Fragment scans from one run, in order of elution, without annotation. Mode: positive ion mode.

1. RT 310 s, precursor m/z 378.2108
97.1137/44.0
99.0702/52.5
101.0905/24.3
115.0567/48.5
123.1646/32.9
136.9260/16.5
141.1412/31.0
142.1711/13.8
155.0075/20.4
157.1844/43.6
159.1211/12.2
248.1981/35.4
315.1969/10.5
318.2437/16.9
342.4156/13.8
343.2794/17.3
360.3251/100.0
361.2830/66.7

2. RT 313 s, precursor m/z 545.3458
283.1794/11.0
415.3178/16.8
445.3098/12.6
457.3737/10.4
468.4498/12.9
469.4013/15.8
478.2007/21.0
479.0520/10.9
485.2873/18.0
487.3299/26.8
499.3195/14.6
509.4218/15.7
510.3815/13.8
513.3545/9.9
526.4012/10.8
527.3497/100.0
528.2929/56.4
545.3537/95.5

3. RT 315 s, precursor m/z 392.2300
97.0624/16.6
99.0606/28.2
111.0558/15.5
113.0667/29.2
115.1455/15.2
123.0558/14.9
157.0730/21.5
262.2070/11.1
280.2249/13.2
332.2991/18.2
333.2370/10.3
337.0367/83.8
341.2607/10.5
356.3120/12.9
357.1557/37.8
373.4129/41.6
374.3098/100.0
375.1686/89.0

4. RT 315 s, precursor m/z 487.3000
319.1085/10.9
375.1707/100.0
431.2333/25.1

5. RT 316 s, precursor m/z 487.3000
375.1524/14.3
431.2081/100.0
431.9432/2.0
469.3553/4.9
470.2574/3.1

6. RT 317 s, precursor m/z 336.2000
97.0705/6.9
99.0607/6.1
101.0918/6.9
111.0366/7.2
115.1405/6.6
123.1470/6.9
141.1024/4.8
163.1032/5.3
164.1607/7.0
248.1659/10.0
276.2514/10.7
278.1485/10.3
290.2998/5.1
294.3490/6.3
301.3471/5.9
317.3489/5.2
318.2424/100.0
319.2359/32.5

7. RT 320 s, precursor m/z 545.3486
299.9861/8.2
322.0709/7.9
366.0018/3.0
415.2535/4.2
444.7524/2.0
457.3846/2.6
466.1768/2.5
478.2499/16.6
485.2245/5.9
487.3291/2.8
498.4821/2.7
509.4284/2.7
510.3615/4.2
526.6865/7.6
527.4651/22.2
528.3555/8.3
536.1875/100.0
537.0280/21.7

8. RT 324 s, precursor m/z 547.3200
374.3180/6.4
417.2424/24.4
449.3120/6.0
459.4729/7.8
470.1794/6.3
485.4476/7.1
487.3927/19.2
489.3693/14.6
499.1429/7.2
501.4219/8.0
503.5881/11.6
511.3555/9.8
512.4070/9.8
528.6230/21.3
529.4471/100.0
530.3721/54.2
538.1485/9.4
538.9337/7.5

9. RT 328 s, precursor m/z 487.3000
319.1082/10.7
375.1706/100.0
431.2333/26.3

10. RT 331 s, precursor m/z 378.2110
95.0966/17.5
97.0609/38.6
99.0348/65.7
101.0609/23.9
111.0758/19.6
113.0722/42.8
115.0499/58.4
123.0119/46.7
140.9895/41.7
155.1234/16.8
157.0635/42.9
248.1612/44.7
318.1824/18.8
320.2709/13.5
343.3239/14.8
359.4274/36.1
360.3116/100.0
361.2552/72.2

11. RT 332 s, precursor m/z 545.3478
90.9396/3.1
100.8575/3.6
104.1066/47.7
121.1002/3.6
121.8460/3.1
123.0414/8.0
123.0787/4.9
184.0729/100.0
209.0742/4.0
255.1245/4.4
272.2585/12.4
273.2616/16.1
274.2649/10.0
287.8291/3.3
303.8146/4.0
338.2581/3.6
505.3891/3.4
527.3788/12.7

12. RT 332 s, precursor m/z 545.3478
184.0582/10.2
272.2589/44.9
273.2585/63.4
274.2801/13.2
415.2412/12.4
444.6614/24.3
457.3089/8.8
458.7252/12.3
459.3318/14.6
485.3571/13.4
487.3586/11.2
509.4009/12.9
510.3768/10.8
526.3734/8.8
527.4028/100.0
528.3309/31.8
536.6397/10.7
545.3490/95.0

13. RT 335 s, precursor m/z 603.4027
473.3309/3.2
505.2874/2.0
543.2938/3.3
545.3840/100.0
585.3477/10.9
586.3612/3.1
594.2687/2.9

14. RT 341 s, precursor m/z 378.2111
97.0634/41.2
99.0673/76.5
101.0359/18.3
113.0835/50.4
115.1072/55.1
123.1329/25.8
141.1674/27.1
142.1648/18.9
157.1141/42.9
248.1013/37.1
289.3327/20.4
318.3596/34.0
342.4129/20.0
343.2629/22.9
359.3888/38.2
360.3143/100.0
361.1782/98.0
369.3962/28.3

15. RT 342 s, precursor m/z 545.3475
184.1520/5.3
272.2630/77.9
273.2497/100.0
274.3121/9.7
415.3426/9.3
436.3893/7.5
444.1772/17.9
444.9596/67.1
446.2112/8.0
457.3474/5.5
458.7206/7.1
484.9851/4.0
487.2667/9.7
509.5304/7.6
510.3487/9.7
526.4899/9.7
527.4044/47.3
528.3380/19.1

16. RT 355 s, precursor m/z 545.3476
184.1708/9.1
341.2402/9.3
415.2997/14.2
431.4419/7.4
443.3268/7.5
457.4322/16.1
469.5628/7.3
471.3999/7.4
485.1346/19.7
487.3698/22.5
501.4011/18.1
509.3105/18.1
510.4675/17.4
513.4741/7.1
526.3654/45.4
527.4481/100.0
528.3427/40.2
536.2498/15.2

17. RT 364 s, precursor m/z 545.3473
184.0757/20.4
185.0291/10.6
186.0409/5.5
385.2072/5.0
415.3140/6.9
441.2863/4.6
471.3028/5.9
484.4461/5.7
485.4053/8.9
487.5358/8.2
499.3765/6.3
501.3815/5.2
509.4189/6.4
510.3190/13.7
524.5915/5.6
526.4128/100.0
527.3875/82.3
528.3397/31.0

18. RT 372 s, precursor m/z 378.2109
96.9688/44.0
99.0218/72.7
101.1282/20.0
111.1494/29.7
113.0835/31.9
115.0809/39.0
123.0542/43.3
137.0779/15.5
141.1343/23.6
142.1396/17.1
155.1130/13.4
157.1659/42.3
248.1134/41.2
289.2610/18.9
318.1693/17.4
359.2912/37.4
360.2944/100.0
361.1931/53.6

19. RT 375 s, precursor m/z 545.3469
104.1065/4.8
113.0592/2.2
123.0413/3.0
184.0727/100.0
185.0766/17.0
283.2616/2.2

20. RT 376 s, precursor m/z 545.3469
184.0775/50.0
185.0989/8.4
283.2740/5.3
415.2903/7.0
457.3429/5.8
468.3631/4.4
469.4437/5.1
472.6598/3.9
478.4276/13.3
484.3656/4.1
485.3277/14.1
487.3580/9.6
499.4749/7.4
509.4182/7.8
510.4214/11.3
526.3983/28.6
527.4328/100.0
528.4507/24.1

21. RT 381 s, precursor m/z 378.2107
97.0766/35.5
99.0706/52.1
111.1469/19.1
115.1314/49.4
123.0788/18.6
125.1045/13.2
131.0419/11.3
141.0741/21.3
153.1678/9.2
157.1515/36.3
231.2218/16.2
248.2341/32.3
289.3307/11.6
318.2758/18.5
343.3195/16.3
359.3726/35.3
360.3132/100.0
361.2264/75.9

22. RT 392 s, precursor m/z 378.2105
97.1067/51.3
98.9995/43.8
101.1015/25.7
109.1021/11.1
111.1116/19.1
113.0466/24.8
115.0614/32.8
123.1402/26.7
141.1478/26.8
155.0961/10.5
157.0868/34.4
248.1096/23.9
318.2136/12.5
342.2756/13.2
343.2920/17.2
359.3065/31.0
360.2472/100.0
361.2395/77.8

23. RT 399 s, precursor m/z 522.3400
104.1068/2.9
184.0728/100.0
185.0765/36.1
186.0772/25.0
504.3349/5.1
522.3448/6.4

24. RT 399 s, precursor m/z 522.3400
184.0560/85.3
185.0805/34.5
186.0617/23.7
502.4443/4.5
503.4241/30.2
504.3775/100.0
505.1314/2.8

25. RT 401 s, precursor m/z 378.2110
97.1289/31.8
99.1056/42.8
101.0236/22.1
111.1396/20.7
113.0642/20.7
115.1558/32.2
123.0903/24.1
131.1104/12.0
137.0980/11.6
141.1520/18.4
157.1589/21.4
248.1226/26.3
301.3427/12.1
318.2601/19.3
343.3220/23.6
359.2819/24.5
360.4049/100.0
361.2185/62.3

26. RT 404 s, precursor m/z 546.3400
104.1066/36.8
105.1098/8.6
124.9995/2.4
184.0729/100.0
185.0765/25.4
186.0773/9.4
527.3314/12.4
528.3333/4.7
546.3430/6.7

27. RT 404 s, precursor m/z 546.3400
184.1119/21.5
185.0917/5.7
527.4059/100.0
528.3586/15.3

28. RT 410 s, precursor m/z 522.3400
184.1731/27.0
185.1213/7.9
503.4779/100.0
504.3380/18.7

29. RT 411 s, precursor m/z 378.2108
85.1118/10.8
99.0783/47.1
111.1193/31.5
115.1188/28.7
123.1400/26.9
141.1823/25.3
142.1586/10.4
157.1397/38.9
159.1700/10.9
195.2195/12.8
231.2629/12.5
248.1816/28.1
291.8503/9.5
343.2101/20.7
355.0889/11.7
360.3253/100.0
361.2507/57.6
369.2918/14.0

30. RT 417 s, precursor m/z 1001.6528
104.1065/59.7
184.0728/100.0
258.1094/3.1
464.3117/9.3
482.3226/54.5
502.3275/10.5
520.3383/53.9

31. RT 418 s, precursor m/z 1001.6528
464.3730/11.9
482.3735/82.4
496.4432/5.5
502.3547/15.1
520.3985/100.0
534.4809/7.9
585.4908/31.3
623.4985/34.5

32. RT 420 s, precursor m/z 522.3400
184.0836/25.0
185.0837/8.6
186.0863/5.6
461.3150/2.1
502.3602/3.3
503.4274/32.1
504.3956/100.0

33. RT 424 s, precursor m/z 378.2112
97.1071/43.6
99.1095/50.5
111.1508/29.1
113.1220/26.3
115.1089/44.4
141.1343/38.1
155.1855/18.2
157.0786/35.8
159.1543/14.2
164.9559/17.7
248.0926/49.5
318.2565/22.1
336.4149/13.1
342.3729/17.1
343.1646/26.5
359.3506/48.5
360.4157/100.0
361.3090/58.4

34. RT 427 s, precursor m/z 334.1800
97.0443/31.0
101.0444/24.5
109.1097/17.5
111.1068/18.0
113.0108/20.6
115.0800/19.5
120.1488/16.6
123.0860/22.0
149.1765/18.3
157.1228/19.9
167.1385/13.7
169.0715/29.0
171.1527/14.9
215.0590/27.0
274.1128/16.7
299.1702/12.8
316.1113/87.6
317.1380/100.0

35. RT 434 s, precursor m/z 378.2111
97.0961/36.9
99.0792/42.4
109.1269/9.8
111.1155/24.6
113.0790/20.8
115.1535/29.6
123.0098/23.4
141.1342/19.6
142.1592/8.8
157.1238/27.5
195.1344/10.9
248.1644/18.4
318.3215/15.7
342.3549/9.3
343.1725/15.1
359.3465/24.4
360.2988/100.0
361.2198/50.8

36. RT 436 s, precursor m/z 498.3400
104.1065/5.9
184.0728/100.0
185.0764/36.7
186.0770/24.6
480.3339/2.3
498.3463/3.3

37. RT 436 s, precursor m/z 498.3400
125.0522/2.2
184.0610/94.7
185.0704/31.3
186.0565/8.4
478.5259/2.6
479.3815/100.0
480.3517/42.0

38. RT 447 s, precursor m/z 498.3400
104.1340/5.1
184.0507/78.6
185.0641/31.0
186.0740/15.2
438.3444/3.2
441.3049/3.1
478.3055/3.2
479.4002/80.8
480.3602/100.0
481.3444/20.9

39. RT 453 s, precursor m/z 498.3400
104.1065/38.6
105.1097/11.9
184.0728/100.0
185.0764/33.4
186.0770/18.5
479.3310/6.0
480.3336/7.6
498.3440/17.4

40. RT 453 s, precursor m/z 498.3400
104.1097/5.4
105.1380/2.1
184.0731/25.8
185.0740/7.9
479.3740/100.0
480.3516/20.8

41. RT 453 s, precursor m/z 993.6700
104.1066/62.6
105.1098/12.5
184.0729/100.0
185.0765/18.8
186.0773/7.3
258.1095/2.7
478.3284/7.7
479.3315/11.1
480.3339/7.7
496.3391/43.4
497.3423/64.6
498.3443/43.5
499.3465/2.2

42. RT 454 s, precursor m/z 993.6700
478.4243/17.0
479.4282/19.1
480.4246/5.6
497.4253/100.0
498.2925/34.7
510.4383/7.5
511.4110/8.7
512.3839/2.7
599.5633/31.6
600.5383/48.8
601.4840/16.4

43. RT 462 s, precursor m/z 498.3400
104.1065/42.2
105.1098/14.5
184.0728/100.0
185.0764/34.8
186.0770/22.0
315.2796/2.0
479.3305/3.9
480.3344/9.1
498.3442/23.8

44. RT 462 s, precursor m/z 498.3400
104.1266/7.7
105.1387/3.0
184.0966/32.9
185.0815/12.0
186.0563/3.3
478.5433/3.7
479.4227/100.0
480.3769/54.8

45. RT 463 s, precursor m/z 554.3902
255.2845/3.1
283.2433/2.0
284.1305/1.8
327.2805/3.6
473.3499/2.0
493.3663/2.7
494.4257/7.9
495.3310/18.8
496.3489/63.0
497.4535/1.5
498.3615/2.2
508.5493/1.8
509.5558/1.6
519.3734/4.0
529.4254/1.5
536.4741/12.6
537.4239/43.6
554.3945/100.0

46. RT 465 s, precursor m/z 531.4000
104.1065/43.5
105.1098/11.6
184.0728/100.0
185.0764/31.3
186.0771/13.6
512.3912/14.8
513.3930/9.1

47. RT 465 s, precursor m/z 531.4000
184.0838/20.6
185.0895/6.1
512.4747/100.0
513.4220/19.9

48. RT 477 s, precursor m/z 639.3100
337.0226/3.1
338.0255/3.0
339.0282/2.2
393.0852/5.9
394.0885/8.8
395.0911/6.4
470.1203/2.6
471.1217/2.6
525.1794/3.5
526.1826/19.1
527.1854/29.6
581.2422/2.9
582.2448/36.3
583.2477/100.0
639.3105/14.9

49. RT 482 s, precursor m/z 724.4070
292.3367/26.5
293.2441/27.8
367.1533/26.2
593.4626/39.0
594.3030/25.4
607.3793/29.7
621.1677/37.4
663.3663/31.9
664.3498/33.9
665.4630/33.8
666.5935/23.7
689.5770/24.3
692.5363/100.0
704.1581/69.0
705.5524/74.2
706.6218/98.6
707.5657/82.3
715.6480/48.1

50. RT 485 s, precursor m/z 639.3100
337.0217/2.7
338.0260/3.4
339.0262/2.1
393.0854/5.0
394.0883/8.4
395.0898/7.6
471.1208/3.7
526.1819/14.8
527.1844/32.0
582.2440/24.6
583.2472/100.0
639.3096/15.8

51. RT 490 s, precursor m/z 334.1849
97.1213/24.4
99.1058/25.0
101.0554/32.2
111.0944/18.1
113.0320/27.0
115.0399/20.2
123.0655/18.3
139.1003/13.3
149.0718/21.1
157.1037/21.8
169.1500/17.4
171.1433/20.4
215.1862/31.9
274.1594/14.8
298.3631/16.2
299.2311/15.7
316.2371/65.7
317.1529/100.0

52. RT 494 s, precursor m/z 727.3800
143.8266/2.0
369.1800/9.2
414.6739/2.1
557.2046/2.7
613.2670/35.0
669.3290/100.0
727.3829/41.1

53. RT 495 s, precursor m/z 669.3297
181.0255/19.9
189.0306/3.4
227.0464/3.1
245.0931/8.0
283.1088/12.0
313.1190/31.1
339.1714/2.9
353.1868/2.5
369.1813/100.0
383.1969/3.4
501.1425/4.2
557.2053/52.7
613.2675/81.4
669.3296/33.5

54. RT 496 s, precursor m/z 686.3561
131.0043/6.3
133.0854/11.8
182.0796/6.0
184.0727/100.0
187.0460/6.3
230.0931/13.6
236.0227/6.3
241.0600/8.5
245.0932/9.0
255.2330/10.7
275.0917/5.7
353.9009/5.7
386.2082/50.1
401.2073/44.7
422.1005/6.3
457.1646/6.2
465.6741/5.6
570.4525/6.7

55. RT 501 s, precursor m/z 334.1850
96.9890/36.2
99.0794/23.2
101.1223/33.5
109.0222/20.2
113.0878/16.5
115.1395/28.2
141.0907/21.2
149.1253/32.8
157.1128/22.8
167.1385/20.8
169.1369/37.0
171.1555/34.8
204.1079/18.8
215.2415/26.4
274.3158/32.3
299.0465/25.5
316.3855/100.0
317.1883/99.0

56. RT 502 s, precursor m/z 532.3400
473.3172/100.0
497.4142/3.1
513.4440/3.9
514.4875/6.1
515.3441/10.9

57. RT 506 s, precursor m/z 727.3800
365.2320/7.4
381.2476/6.0
409.2969/5.3
425.4254/5.8
495.3038/5.9
497.3849/6.4
539.4425/6.7
597.3787/19.9
611.3752/5.5
629.4997/5.3
639.4992/7.7
667.4111/16.3
668.7128/7.6
669.4440/100.0
708.9070/6.4
709.6034/24.6
710.6508/6.3
718.3385/6.0

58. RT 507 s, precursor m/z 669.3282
283.3150/3.3
309.1455/2.2
311.3260/5.1
351.2229/2.2
367.2848/5.2
369.1364/8.4
425.3448/2.9
481.3352/3.2
539.3503/7.5
557.3029/7.1
581.4706/3.4
609.5298/4.1
610.6902/2.6
611.5302/4.3
613.3060/100.0
637.4427/2.4
651.3354/9.4
652.4988/4.5

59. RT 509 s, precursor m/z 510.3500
184.0983/21.9
279.1508/2.9
297.1952/2.3
475.5290/4.0
491.4780/2.8
492.4310/100.0
493.4231/7.4

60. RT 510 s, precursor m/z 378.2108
99.1027/43.0
101.0360/20.3
111.0710/29.0
113.1537/40.1
115.1035/41.5
123.1143/26.0
139.1266/18.4
141.0783/28.8
151.0955/33.7
157.0788/41.1
195.2054/43.0
248.1509/34.7
318.3202/27.9
319.2541/37.2
333.3779/18.6
343.1602/30.4
360.3316/100.0
361.1904/67.5

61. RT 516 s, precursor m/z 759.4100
133.0857/3.9
184.0728/13.9
241.0618/5.0
245.0926/7.7
283.2623/20.0
284.2655/13.2
301.1541/2.9
371.1984/5.1
401.2073/100.0
645.2972/2.1
701.3558/49.9

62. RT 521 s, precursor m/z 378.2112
85.0745/12.2
97.1193/33.5
99.0632/46.0
101.1082/23.0
113.0154/36.1
115.1326/46.3
123.1125/27.1
125.0918/12.5
137.0783/17.3
141.0815/33.9
151.1600/14.0
156.9926/57.9
159.1537/12.3
248.1223/53.5
318.2438/18.0
359.3778/31.7
360.2422/100.0
361.1761/79.1

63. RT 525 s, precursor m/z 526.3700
104.1065/4.4
184.0728/100.0
185.0765/35.0
186.0771/27.1
199.1321/5.5
283.2626/5.5
508.3629/5.8

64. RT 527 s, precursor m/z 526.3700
184.0805/88.3
185.0566/36.3
186.0568/18.6
506.4021/4.3
507.4319/53.4
508.4225/100.0
509.4317/3.9

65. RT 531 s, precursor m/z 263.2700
95.0851/2.8
104.9919/11.1
109.1008/3.8
121.1010/2.2
123.0799/4.0
123.1165/3.6
132.1379/100.0
135.1167/2.1
137.0959/3.8
151.0749/2.1
203.1061/3.8
217.1213/2.8
217.1577/3.9
227.1425/2.1
245.1164/4.7
245.1528/9.1
245.1892/3.0
245.2257/8.2

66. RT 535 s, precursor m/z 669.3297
181.0255/17.8
189.0304/3.3
227.0462/3.5
245.0931/7.9
283.1086/11.2
297.1245/2.0
313.1190/31.7
339.1711/2.7
353.1870/2.6
369.1813/100.0
383.1972/3.2
501.1421/4.4
557.2051/55.8
613.2674/92.5
669.3294/40.8

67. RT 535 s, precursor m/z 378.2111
97.1182/30.2
99.0925/46.6
101.1234/22.2
115.1173/30.6
123.1459/15.7
137.1570/13.7
141.0721/30.0
157.1706/39.2
179.1964/20.9
231.2174/10.5
248.1007/29.5
318.3073/15.1
319.3363/11.3
320.2674/10.6
343.0728/27.3
359.3458/33.5
360.3340/57.0
361.2634/100.0

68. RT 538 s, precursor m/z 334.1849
97.0836/35.7
99.0086/22.4
108.9935/20.0
111.1391/12.8
113.1366/20.5
115.1312/30.1
131.0338/15.4
149.1578/14.1
169.0109/32.6
171.1460/29.3
204.2237/10.6
215.1686/23.6
271.0486/11.7
274.2014/15.7
288.2798/9.7
299.1901/15.3
316.1347/86.9
317.1515/100.0

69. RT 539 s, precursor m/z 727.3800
184.0849/23.9
309.2659/27.7
351.2039/21.4
381.1835/21.8
425.1912/24.5
483.2454/28.0
539.4327/22.0
597.3328/69.7
639.4630/47.9
645.3955/23.6
653.5233/32.8
666.7384/26.3
667.4709/69.5
668.4189/22.2
669.3907/100.0
691.2948/23.7
692.4716/21.4
709.5270/99.2

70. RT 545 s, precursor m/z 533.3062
403.2628/15.9
417.4108/5.9
419.1814/5.1
421.3661/5.6
445.3052/6.3
457.3531/5.6
473.3632/15.0
475.3967/11.6
483.4269/6.2
487.4418/4.3
496.3083/6.1
497.4103/23.7
498.3484/7.1
501.2340/7.1
514.3852/14.1
515.4124/100.0
516.3527/18.6
524.8092/26.9

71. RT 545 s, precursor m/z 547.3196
104.1066/49.7
105.1098/3.3
146.9816/11.0
341.3045/5.2
342.3079/2.0
487.2782/100.0
488.2817/45.7

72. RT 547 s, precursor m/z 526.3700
104.1065/41.4
105.1097/12.0
184.0728/100.0
185.0763/34.9
186.0771/18.8
507.3625/7.0
508.3649/9.7
526.3752/21.0

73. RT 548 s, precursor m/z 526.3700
184.1103/22.2
185.0707/6.5
507.4095/100.0
508.3093/18.3

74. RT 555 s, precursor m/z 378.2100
99.0670/47.3
113.1035/29.2
115.0615/37.8
123.0634/16.8
141.1409/26.8
142.1564/11.0
157.0994/28.7
171.1356/8.5
195.1914/9.5
231.2107/9.3
248.2379/21.9
290.2929/11.5
315.2520/11.2
318.3477/17.2
343.1680/20.2
359.4235/33.4
360.3737/100.0
361.2224/70.3

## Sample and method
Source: Homo sapiens
Instrument: LTQ Velos ETD
Preparation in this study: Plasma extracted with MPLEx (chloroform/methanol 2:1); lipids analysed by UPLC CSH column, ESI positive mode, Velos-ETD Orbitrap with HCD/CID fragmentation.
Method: LC-MS/MS lipidomics, positive mode
Material: blood plasma
Data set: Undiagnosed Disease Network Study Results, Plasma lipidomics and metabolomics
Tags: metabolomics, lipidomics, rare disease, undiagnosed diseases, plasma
